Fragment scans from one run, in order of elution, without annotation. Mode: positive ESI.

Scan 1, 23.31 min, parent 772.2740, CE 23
<peaks>
138.9718  722
142.9400  791
218.1515  838
239.0953  999
299.2552  863
369.1241  985
468.5665  842
604.6896  855
628.7729  791
629.1912  838
642.2475  898
</peaks>

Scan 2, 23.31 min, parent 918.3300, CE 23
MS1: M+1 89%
<peaks>
195.1846  999
216.1991  870
221.7419  763
253.8440  944
387.2762  845
581.3768  833
632.5304  921
</peaks>

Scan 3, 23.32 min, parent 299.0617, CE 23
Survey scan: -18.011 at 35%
<peaks>
72.9635  433
75.0614  513
98.0814  548
299.0621  999
</peaks>

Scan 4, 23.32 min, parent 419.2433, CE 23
<peaks>
61.0441  999
116.9025  928
208.2094  907
282.9039  931
398.4176  981
</peaks>

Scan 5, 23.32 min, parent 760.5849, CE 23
<peaks>
184.0735  568
281.0515  373
299.0616  999
300.0626  481
301.0583  695
355.0706  411
357.0691  295
361.0269  399
417.0349  295
429.0898  399
430.0903  354
431.0879  536
504.1078  266
505.1068  786
</peaks>

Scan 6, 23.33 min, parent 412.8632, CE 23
<peaks>
53.7354  808
71.3688  912
74.6218  810
89.8365  861
156.7164  999
208.3019  955
211.3393  956
</peaks>

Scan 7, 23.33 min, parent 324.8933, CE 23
<peaks>
61.0808  857
101.0121  804
103.0735  999
156.9164  971
296.2936  891
313.2110  848
</peaks>

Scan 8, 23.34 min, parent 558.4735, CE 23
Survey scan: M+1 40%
<peaks>
65.0197  876
136.1316  959
163.9312  923
173.1227  971
187.0835  999
335.2165  988
</peaks>

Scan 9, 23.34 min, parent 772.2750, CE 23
<peaks>
88.9780  845
100.1053  711
104.9558  635
107.9669  999
128.8347  652
184.0735  834
275.2148  688
338.3731  631
368.8606  674
</peaks>

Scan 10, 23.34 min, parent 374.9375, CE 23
<peaks>
60.8314  823
74.2683  848
93.2921  873
115.7943  932
141.6457  822
163.4923  961
191.3169  944
205.6994  999
239.8533  792
254.8626  799
</peaks>

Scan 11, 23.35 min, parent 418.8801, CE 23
<peaks>
50.0248  846
50.9140  731
58.9118  799
82.0005  738
218.8822  852
247.7645  830
257.7460  937
262.0594  999
363.9900  806
365.2310  848
</peaks>

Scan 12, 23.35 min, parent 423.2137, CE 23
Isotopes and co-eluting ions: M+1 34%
<peaks>
51.0488  89
85.8958  87
92.9394  88
407.9742  91
423.2138  999
</peaks>

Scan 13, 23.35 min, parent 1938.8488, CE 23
<peaks>
259.8598  948
275.7318  883
389.8958  860
418.1292  823
583.9667  959
742.0084  839
928.8965  938
1117.8904  920
1207.3636  852
1500.4327  999
</peaks>

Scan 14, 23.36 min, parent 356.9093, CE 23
<peaks>
57.0504  465
79.8892  423
145.8563  385
185.8357  446
279.8304  509
285.0094  584
287.0058  999
</peaks>

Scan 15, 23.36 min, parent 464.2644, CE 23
<peaks>
60.0413  736
184.9648  753
227.8506  750
256.0203  844
311.0055  999
330.8838  803
411.9943  925
</peaks>

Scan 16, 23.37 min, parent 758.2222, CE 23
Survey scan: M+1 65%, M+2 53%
<peaks>
149.0452  85
167.0557  106
221.0848  154
225.0434  130
239.0952  138
281.0508  246
295.1036  79
299.0616  999
341.0188  94
355.0699  502
359.0291  385
415.0366  409
429.0884  615
503.1079  492
</peaks>

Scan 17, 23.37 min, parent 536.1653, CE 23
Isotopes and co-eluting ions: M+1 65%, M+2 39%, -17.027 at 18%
<peaks>
71.8778  388
151.1617  385
152.9606  348
159.0029  386
281.0497  367
299.0615  999
302.0396  430
415.0373  728
515.5637  350
</peaks>

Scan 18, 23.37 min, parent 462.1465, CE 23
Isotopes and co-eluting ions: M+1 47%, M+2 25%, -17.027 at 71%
<peaks>
50.9570  882
62.0653  803
68.9761  890
106.9402  914
107.1175  867
128.0195  851
150.0108  999
155.1315  919
242.1784  890
</peaks>

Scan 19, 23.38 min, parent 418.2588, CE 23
<peaks>
54.9893  680
115.9258  519
282.9052  772
295.7840  579
314.0248  539
350.8918  999
</peaks>

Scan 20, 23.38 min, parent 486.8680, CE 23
<peaks>
52.9621  962
57.5419  820
62.3567  810
68.3667  766
95.4571  805
99.8022  720
116.4702  854
131.7651  851
141.5101  760
160.5959  815
170.4404  840
182.2448  764
437.4604  999
</peaks>

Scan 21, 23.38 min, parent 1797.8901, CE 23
<peaks>
210.4569  751
212.7337  829
216.9930  717
389.9568  838
393.2747  702
414.4767  804
546.0401  845
567.2499  724
629.4126  852
699.4464  773
724.9687  759
1428.3889  722
1754.4448  863
1768.1782  999
</peaks>

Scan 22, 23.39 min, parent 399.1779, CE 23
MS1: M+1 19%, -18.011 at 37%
<peaks>
50.7500  23
63.7037  27
111.6770  28
140.7673  21
147.7023  25
319.2127  32
325.1433  27
399.1776  999
</peaks>

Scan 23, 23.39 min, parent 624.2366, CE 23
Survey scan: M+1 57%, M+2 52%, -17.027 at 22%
<peaks>
102.0841  652
107.9890  719
115.1386  603
170.8129  669
352.9498  689
366.3275  647
431.7480  999
600.8218  627
</peaks>

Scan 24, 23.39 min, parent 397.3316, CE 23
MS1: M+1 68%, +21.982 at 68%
<peaks>
77.9081  221
140.8578  203
161.8608  176
202.1777  195
219.8265  195
346.9774  228
397.3318  999
</peaks>

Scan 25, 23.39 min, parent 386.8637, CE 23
<peaks>
72.8864  742
156.1644  756
183.8472  786
281.2942  758
301.7931  798
303.2451  780
355.0688  999
</peaks>

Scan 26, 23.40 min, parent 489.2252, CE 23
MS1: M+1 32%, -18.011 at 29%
<peaks>
64.0499  74
74.9052  72
162.2109  76
353.1231  87
400.9848  87
416.1775  81
489.2248  999
</peaks>

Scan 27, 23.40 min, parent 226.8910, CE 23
<peaks>
69.0298  941
82.8904  999
106.9594  876
</peaks>

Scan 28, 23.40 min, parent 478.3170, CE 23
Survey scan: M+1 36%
<peaks>
65.9917  972
85.8925  912
123.0139  883
123.9753  851
190.9413  898
258.7682  876
266.9240  884
307.2420  955
313.0244  891
331.7029  828
426.2316  999
</peaks>

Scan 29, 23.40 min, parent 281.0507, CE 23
<peaks>
140.1149  738
204.7878  741
276.2220  911
281.0506  999
</peaks>

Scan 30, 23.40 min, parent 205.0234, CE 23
<peaks>
65.9065  156
105.1218  139
133.1399  160
152.0304  157
154.0918  148
181.0232  146
205.0231  999
</peaks>

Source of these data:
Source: Homo sapiens
MS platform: Thermo Orbitrap Exploris 240
Study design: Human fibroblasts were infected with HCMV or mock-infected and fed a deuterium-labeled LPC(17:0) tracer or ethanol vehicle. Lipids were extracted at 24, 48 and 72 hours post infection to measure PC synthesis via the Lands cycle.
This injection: treatment: mock infection; time: 24 hours post infection; strain: HFF-hTERT fibroblasts; material: cultured fibroblast cells; infection status: Uninfected
Study: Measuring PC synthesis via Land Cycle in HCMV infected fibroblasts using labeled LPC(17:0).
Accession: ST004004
